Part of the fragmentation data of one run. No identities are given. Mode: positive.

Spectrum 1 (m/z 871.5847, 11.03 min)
158.965 6
226.953 39
228.956 6
237.151 6
285.102 6
296.940 7
315.159 6
326.079 7
362.927 17
427.862 8
430.911 27
441.293 27
442.305 16
443.298 10
455.315 24
456.316 13
462.244 7
497.365 9
519.247 11
521.241 7
533.254 76
534.256 20
535.271 8
548.284 8
556.742 6
565.278 7
592.266 26
593.274 100
594.279 40
594.912 8
595.278 15
665.909 7
677.322 6
689.522 6
800.695 6
867.736 7

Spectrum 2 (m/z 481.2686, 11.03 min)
123.101 5
133.086 6
149.020 6
158.964 6
164.114 7
226.957 7
229.757 6
280.091 5
284.968 5
293.176 6
312.098 7
317.114 5
345.892 5
346.955 5
348.789 5
405.304 6
413.191 6
413.261 6
433.346 5
434.324 6
440.802 5
441.296 44
442.301 14
443.285 5
474.298 6
478.251 5
478.315 5
479.252 8
479.296 5
479.418 5
481.263 100

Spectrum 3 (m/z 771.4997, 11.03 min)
136.109 16
139.033 16
143.130 16
158.963 16
165.012 16
226.951 100
228.950 22
231.102 16
270.987 19
289.332 20
293.146 20
314.832 16
338.119 24
343.217 17
343.833 16
362.862 16
362.923 41
364.308 16
369.167 18
401.933 16
417.933 19
430.916 55
469.918 21
498.906 95
532.513 18
551.327 21
566.883 25
588.276 16
634.867 37
636.877 17
643.393 17
667.728 21
702.839 29
708.893 17
767.516 16
769.693 18

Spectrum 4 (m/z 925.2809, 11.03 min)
149.044 4
223.056 4
226.952 13
235.027 3
266.999 4
281.051 5
282.061 4
297.077 3
297.105 3
299.064 3
300.058 3
311.933 3
341.020 10
344.912 3
355.071 12
356.068 8
358.069 3
359.020 5
362.926 3
371.102 16
372.103 6
373.092 4
429.090 8
430.092 3
445.123 11
446.122 5
447.120 3
593.280 3
658.978 3
677.971 3
789.978 3
790.988 4
922.008 100
922.191 3
923.011 40
925.267 3

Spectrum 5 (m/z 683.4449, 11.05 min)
122.103 34
150.128 100
158.967 41
161.099 37
203.106 52
216.928 42
226.949 42
236.938 39
265.174 43
297.265 48
311.332 64
316.183 34
318.956 44
339.042 39
362.949 36
428.331 41
443.882 37
458.329 51
458.939 35
490.082 36
520.567 37
533.579 36
605.910 38
613.340 90
617.381 39
636.325 41
639.628 49
659.101 45
680.490 70
681.450 25

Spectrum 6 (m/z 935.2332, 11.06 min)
90.979 5
158.965 16
189.088 9
216.922 5
226.953 20
243.946 6
252.875 5
271.082 6
320.865 6
336.967 5
362.928 9
406.940 5
461.894 5
502.197 6
522.588 7
523.600 7
547.225 5
558.226 5
565.240 10
568.293 5
572.217 5
593.274 14
594.277 7
653.298 7
654.321 5
655.331 6
659.240 10
797.780 5
930.212 13
931.223 100
931.597 15
932.220 94
932.597 32
933.217 52
933.567 7
933.606 8

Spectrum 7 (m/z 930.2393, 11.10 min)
158.964 12
226.951 6
227.954 4
268.999 4
283.267 3
297.081 5
341.017 4
357.067 4
361.029 5
371.107 3
374.107 4
377.217 4
430.908 3
490.078 3
503.251 8
504.233 5
546.240 4
565.242 11
566.284 5
593.278 11
608.249 6
609.298 5
629.421 4
633.221 4
652.323 4
653.297 22
654.313 8
710.409 4
791.472 4
794.344 3
799.553 4
825.667 4
843.548 4
885.561 5
928.340 3
930.226 100

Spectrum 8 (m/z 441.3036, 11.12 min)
171.059 3
173.114 4
179.098 5
204.109 4
215.138 4
218.923 3
226.948 3
238.958 3
258.076 3
262.891 5
271.153 3
273.124 4
283.170 3
311.153 4
327.813 3
370.231 3
371.162 5
372.171 3
372.248 4
373.189 4
373.843 6
374.278 4
401.275 4
402.285 3
406.222 5
410.267 4
438.239 11
439.246 5
439.357 5
441.297 100

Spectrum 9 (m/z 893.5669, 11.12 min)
129.987 11
158.963 11
165.082 10
167.033 11
226.949 52
231.174 11
281.044 11
289.176 11
292.959 11
315.104 10
326.129 13
343.218 10
355.068 12
379.222 11
420.823 12
429.106 12
455.316 11
459.301 10
470.341 10
483.391 12
488.889 10
498.885 10
537.228 14
539.242 100
540.245 46
541.254 17
542.232 10
550.995 10
578.164 14
583.226 11
755.440 12
825.687 13
889.726 15
890.526 11
891.509 15
893.559 32

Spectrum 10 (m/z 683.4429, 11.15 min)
150.123 10
158.967 6
171.137 5
215.138 6
226.954 15
243.939 5
265.962 4
278.182 5
283.257 6
298.290 6
311.298 6
311.933 5
326.061 4
327.212 5
336.924 5
362.915 5
371.173 6
379.917 5
392.951 5
430.915 5
447.918 5
549.081 5
598.315 5
612.984 5
613.351 5
613.831 6
614.357 5
663.451 5
679.468 4
679.555 5
680.458 4
681.355 3
681.416 3
681.475 6
683.433 100

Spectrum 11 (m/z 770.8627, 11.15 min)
90.975 12
109.098 10
158.964 42
226.951 100
230.993 10
249.075 11
257.070 11
266.975 10
295.197 12
320.875 14
326.877 10
333.204 11
353.248 12
362.925 47
430.913 66
431.917 10
496.013 13
498.896 28
500.727 13
500.967 11
541.367 11
566.888 33
568.888 12
574.776 11
587.781 11
595.311 13
630.330 12
634.866 11
635.929 15
646.319 12
684.411 13
686.443 12
707.479 12
737.838 14
752.550 10
770.854 11

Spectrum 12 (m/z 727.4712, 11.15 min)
90.974 40
158.967 35
216.916 37
226.953 100
227.197 33
230.929 60
249.922 34
257.115 35
265.955 34
269.956 41
273.127 47
302.972 34
310.999 34
320.865 42
326.874 34
349.190 32
362.961 34
371.158 35
383.022 37
393.172 33
402.217 35
402.884 38
420.884 35
430.913 38
453.947 34
493.733 37
507.294 44
592.816 43
640.242 37
657.338 36
685.438 84
687.465 34
708.474 43
719.573 33
724.644 35
725.407 39

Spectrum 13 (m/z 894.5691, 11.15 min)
95.083 11
158.962 8
194.942 9
200.951 8
226.953 38
227.963 8
233.790 9
243.095 9
269.959 8
322.949 9
352.153 9
362.925 27
430.310 8
445.275 8
500.949 9
539.240 100
540.242 25
541.244 18
550.294 9
579.629 9
615.256 19
619.312 9
658.790 8
758.874 10
760.841 10
760.904 10
762.513 9
821.758 10
825.698 8
831.737 9
838.829 8
890.592 11
891.640 9
891.722 8
892.620 8
894.557 18

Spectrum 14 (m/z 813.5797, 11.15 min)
108.076 17
163.103 13
175.036 16
184.892 14
200.955 17
225.040 15
226.947 55
242.927 17
264.924 16
265.960 30
327.230 14
366.080 18
381.874 16
407.776 14
411.280 14
415.224 16
430.907 16
441.291 14
455.313 32
469.931 38
489.378 13
498.894 13
530.375 15
534.257 43
535.269 100
536.271 66
537.911 17
608.902 13
651.828 17
678.043 16
737.643 13
741.589 16
785.546 13
788.186 18
810.637 15
811.573 18

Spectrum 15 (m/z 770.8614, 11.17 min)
108.074 9
129.982 9
158.966 20
195.011 11
226.951 100
227.948 9
228.956 13
243.949 11
249.070 9
265.265 13
265.959 17
294.941 9
295.208 9
296.289 12
327.136 11
329.252 12
338.200 8
353.170 9
362.929 48
363.936 11
430.909 52
431.252 10
441.295 22
498.905 50
499.887 14
500.902 9
517.453 9
523.482 10
566.890 12
567.881 13
634.875 12
656.437 13
673.893 8
766.530 10
767.439 13
768.587 9

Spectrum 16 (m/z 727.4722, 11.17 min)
90.976 42
158.965 37
186.883 42
209.037 54
210.037 48
226.946 56
243.123 43
247.202 44
252.875 100
255.938 53
271.075 49
301.214 50
320.864 38
333.161 48
362.921 43
364.946 57
430.922 40
457.188 47
461.069 49
477.294 39
494.719 40
498.874 38
527.890 49
573.494 52
592.808 37
639.296 43
660.799 40
663.441 42
681.950 47
685.445 41
686.419 62
709.338 57
723.496 42
725.414 88
725.704 51

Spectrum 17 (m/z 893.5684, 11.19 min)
144.101 6
158.967 11
173.145 5
226.152 6
226.953 24
227.956 6
231.186 6
249.148 7
265.955 6
294.937 5
320.862 5
336.934 6
345.851 6
362.919 7
421.125 5
430.920 13
457.282 6
470.349 6
490.915 7
497.352 6
525.213 5
528.883 5
539.240 100
540.243 52
540.858 7
541.248 6
542.071 7
557.239 5
570.259 7
599.318 7
614.252 5
623.971 6
744.909 7
859.456 6
890.550 6
893.555 36

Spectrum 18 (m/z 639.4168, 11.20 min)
173.156 52
185.133 61
186.082 39
215.085 42
226.953 37
227.961 38
242.926 37
243.178 43
265.959 38
283.264 100
293.163 36
298.967 37
311.289 98
325.228 48
336.920 55
357.879 36
375.191 40
441.299 39
471.265 38
502.880 47
554.795 41
569.319 79
570.307 53
599.533 43
606.644 37
621.398 40
636.109 43
636.395 44
636.430 65
636.521 50
637.384 59

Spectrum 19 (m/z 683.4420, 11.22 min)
135.003 6
151.127 6
158.969 13
163.037 6
181.989 6
186.087 8
201.069 6
209.040 6
218.840 8
226.956 18
243.123 6
244.126 7
253.173 7
263.123 7
295.190 7
311.293 8
350.202 6
379.921 8
401.951 6
465.193 6
471.991 6
493.092 6
511.381 7
515.300 6
543.959 7
598.344 6
615.137 6
634.900 7
663.451 7
675.748 7
680.437 6
681.082 7
681.397 6
681.433 20
681.508 7
683.434 100

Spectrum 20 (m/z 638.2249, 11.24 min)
129.992 23
132.037 21
158.963 34
159.972 21
226.951 96
244.120 16
258.277 18
264.264 21
272.193 18
283.265 32
284.259 16
309.285 18
311.295 28
313.301 17
362.930 53
363.928 20
413.251 18
417.429 19
430.914 100
430.983 21
431.926 16
432.898 24
469.922 17
498.900 36
499.903 26
520.599 22
569.301 54
569.314 26
573.360 17
630.460 20
634.895 19
635.104 70
635.416 18
636.099 25
636.400 24
636.539 16

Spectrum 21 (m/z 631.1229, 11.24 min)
116.113 21
156.985 23
158.963 51
197.099 18
204.960 20
226.952 100
232.987 17
247.039 16
267.974 22
281.104 18
294.941 41
339.185 19
355.894 25
362.922 58
363.928 21
425.128 18
430.917 72
464.197 18
504.215 16
507.792 20
551.317 21
561.371 16
564.951 16
573.331 19
600.405 19
615.306 19
617.233 22
627.315 18
627.353 16
627.500 19
628.363 25
628.402 22
628.437 16
628.472 17
629.261 19
629.335 16

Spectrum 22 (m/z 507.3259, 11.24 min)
133.084 9
143.061 9
175.958 11
189.008 9
210.117 11
239.921 9
244.938 10
253.879 11
254.276 9
265.958 10
268.307 11
300.961 8
304.966 9
311.205 14
320.883 12
377.747 11
381.170 11
397.282 14
409.207 10
422.465 10
437.236 29
438.232 13
439.282 8
441.244 8
441.300 16
442.294 9
469.330 19
469.447 11
495.317 9
504.516 11
505.286 15
505.322 15
505.374 9
505.535 17
505.784 11
507.326 100

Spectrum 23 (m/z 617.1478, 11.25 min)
107.970 9
149.047 9
151.042 9
158.969 9
179.143 9
189.096 10
201.213 11
221.083 11
222.037 11
226.948 11
227.948 8
265.018 8
267.003 13
289.003 11
299.070 9
301.061 8
340.366 11
356.073 19
357.066 14
360.068 14
375.148 9
379.918 12
479.304 9
481.246 17
492.049 9
500.223 8
527.345 9
606.202 9
613.189 12
613.334 11
614.182 49
614.342 25
615.140 100
615.242 8
615.438 9
615.510 9

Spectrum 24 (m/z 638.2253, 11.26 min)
130.992 11
158.963 26
205.082 10
226.951 55
229.004 9
230.002 10
262.114 11
282.949 9
283.260 21
287.142 10
309.275 9
311.297 10
336.766 10
362.850 9
362.929 39
395.892 9
399.268 9
430.908 27
431.922 11
437.240 10
497.321 10
498.896 16
510.338 12
553.281 10
558.541 9
569.316 25
570.320 11
578.552 10
605.899 11
634.461 17
635.040 9
635.106 31
635.388 9
635.537 9
636.109 19
638.216 100

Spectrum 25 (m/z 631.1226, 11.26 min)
131.989 14
158.965 52
179.967 18
185.976 12
221.128 13
226.952 64
233.103 13
247.201 17
294.927 16
299.077 13
318.881 15
362.927 100
411.933 14
425.137 18
430.918 63
465.266 17
485.397 12
491.220 14
499.903 13
561.254 12
573.574 12
585.094 14
593.830 17
598.398 12
627.440 21
627.580 16
628.323 14
628.389 15
628.451 14
629.327 19
629.423 12
629.503 15

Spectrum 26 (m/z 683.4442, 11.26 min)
191.138 58
226.951 64
242.078 54
242.918 50
243.942 49
304.960 57
305.217 53
313.023 58
326.888 62
344.934 51
347.196 56
362.930 62
375.071 56
379.908 54
380.902 62
413.093 67
421.227 53
429.093 54
435.212 69
435.972 56
436.226 74
437.178 50
441.303 54
483.181 56
515.878 54
548.480 56
597.322 58
599.416 67
613.339 97
614.369 67
617.139 57
618.150 100
646.946 68
663.615 57
680.080 50
681.423 83

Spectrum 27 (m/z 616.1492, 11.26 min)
147.063 13
167.054 12
209.041 9
221.086 16
222.088 19
222.975 9
223.082 33
240.093 9
268.002 15
269.003 23
281.055 18
282.050 12
283.045 18
284.055 10
286.006 10
287.008 19
288.005 12
302.053 13
303.055 15
356.070 45
357.067 41
358.069 35
359.073 10
360.057 13
366.990 9
416.027 10
418.035 19
420.988 11
459.847 9
492.062 10
580.122 12
581.127 9
613.178 100
613.337 42
614.180 87
614.347 20

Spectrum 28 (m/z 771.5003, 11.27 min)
93.008 11
133.981 10
158.962 24
197.983 9
226.951 100
243.939 11
275.157 11
295.091 11
329.090 10
345.240 9
350.210 9
362.928 34
367.204 14
430.915 23
431.913 15
442.801 10
452.362 9
498.898 20
499.916 9
507.316 9
557.267 9
558.748 10
566.886 22
586.337 9
592.846 13
631.283 11
634.877 19
639.149 11
640.242 10
704.100 9
704.501 9
720.961 10
738.459 10
769.585 9
769.622 14
769.725 9

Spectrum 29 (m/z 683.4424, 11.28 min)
135.117 5
150.125 5
171.051 5
184.881 5
186.889 5
207.131 5
226.958 11
239.090 6
271.072 6
276.122 5
280.261 7
287.139 5
294.125 6
352.325 5
361.030 5
367.063 6
370.798 5
373.178 6
399.181 6
416.763 5
419.791 6
430.901 9
613.337 6
614.343 6
615.144 6
616.142 8
617.137 6
617.545 5
619.520 7
636.305 5
680.457 9
681.052 6
681.234 10
681.423 10
681.609 7
683.433 100

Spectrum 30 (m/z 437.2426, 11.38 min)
135.001 44
143.972 37
184.887 55
227.957 40
245.113 49
282.320 51
283.110 45
284.297 44
284.807 45
305.099 40
320.869 53
340.399 45
371.168 100
397.223 51
418.251 46
434.281 45
435.250 46
435.295 61

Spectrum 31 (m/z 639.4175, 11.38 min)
122.101 80
158.972 52
161.021 60
243.123 48
255.229 61
256.238 47
283.266 100
319.173 49
362.929 52
371.162 65
371.822 47
393.196 47
401.941 88
432.912 57
435.927 59
439.491 56
469.306 63
487.416 56
504.948 59
520.585 91
521.598 61
539.438 49
544.395 75
571.327 49
577.432 56
605.865 47
606.389 52
635.367 53
636.668 69
637.356 65
637.401 81
637.505 56

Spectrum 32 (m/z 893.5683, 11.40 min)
226.952 5
538.233 3
539.242 100
540.243 50
541.248 12
542.228 3
555.237 4
570.254 2
614.253 3
615.258 7
616.258 3
825.701 3

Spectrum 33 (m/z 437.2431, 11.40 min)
156.908 46
172.110 39
232.990 51
252.876 76
269.992 54
270.980 39
284.260 40
301.899 39
320.864 50
321.852 47
371.158 66
397.231 41
434.124 42
434.290 100
435.213 92
435.279 34
435.723 44

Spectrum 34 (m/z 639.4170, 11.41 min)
129.984 32
155.066 29
156.082 29
158.966 54
186.087 33
200.957 72
217.107 36
287.149 32
300.190 29
301.222 46
311.213 41
312.225 29
312.334 36
336.997 44
339.970 36
347.178 29
349.317 41
351.306 30
362.935 30
364.954 37
371.166 29
436.957 30
471.107 33
474.116 35
507.149 30
527.259 29
551.359 30
562.221 31
569.322 100
570.322 43
583.103 36
596.384 45
615.400 38
637.384 79
637.450 38
637.591 36

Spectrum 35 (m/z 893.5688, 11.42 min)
226.948 2
539.241 100
540.244 40
541.244 7
555.254 3
570.256 3
614.245 3
615.259 8
617.261 2

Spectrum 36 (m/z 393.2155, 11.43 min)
110.029 31
120.988 37
149.030 37
158.965 38
166.085 29
226.948 100
227.954 26
241.035 29
260.126 30
375.302 31
391.205 53
391.248 35
391.284 27
391.315 27

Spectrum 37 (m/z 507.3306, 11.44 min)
165.023 11
171.059 7
207.002 10
257.268 11
257.306 7
268.966 7
287.112 9
315.111 9
320.204 7
320.910 8
355.248 8
360.205 7
371.154 7
375.248 8
381.184 7
390.981 10
412.260 10
421.219 7
437.230 14
438.231 7
439.174 8
440.146 7
447.205 7
460.351 8
469.312 8
471.135 8
499.551 8
504.314 12
504.411 9
504.509 17
505.261 9
505.339 17
505.443 7
505.513 13
505.556 10
507.325 100

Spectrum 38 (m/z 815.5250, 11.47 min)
120.984 15
134.999 18
150.124 18
158.961 29
175.956 20
202.959 18
226.947 45
227.966 17
336.934 16
338.141 20
409.046 18
431.351 20
432.116 18
462.240 19
466.774 18
507.281 19
519.002 20
523.468 18
529.024 17
534.258 47
535.271 100
536.270 39
536.497 16
538.481 15
558.866 18
566.794 15
594.019 16
617.089 18
631.044 16
647.888 18
676.928 17
749.531 17
812.666 15
813.453 27
813.566 78
813.721 21

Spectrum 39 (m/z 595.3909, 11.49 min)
111.040 43
158.962 95
161.023 40
226.951 69
230.113 49
239.096 48
252.882 55
254.282 42
282.310 47
283.271 45
294.936 100
296.327 41
320.866 40
336.934 42
362.923 51
391.894 38
405.472 50
415.265 41
421.068 43
429.279 49
448.924 44
459.884 49
479.214 56
492.550 39
493.556 41
509.276 79
525.031 39
525.286 64
525.400 51
527.889 39
564.356 43
573.146 40
592.390 87
592.599 46
593.258 61
593.380 53

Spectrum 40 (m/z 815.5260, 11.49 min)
135.003 9
144.105 11
158.964 11
173.077 10
174.936 9
197.983 13
226.953 52
243.938 11
265.965 17
266.953 9
270.985 11
401.156 10
401.227 11
447.901 10
472.904 11
475.139 9
486.349 9
514.713 9
515.959 9
522.587 9
534.264 39
535.269 59
536.281 27
537.285 25
542.929 10
546.008 9
583.885 9
639.678 11
747.997 9
765.725 13
803.185 9
811.776 10
813.565 62
813.662 13
814.011 11
815.515 100

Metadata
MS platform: maXis
Sample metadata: method: LC-ESI-qToF MS/MS, maXis; run type: blank
Project: Cyanobacteria
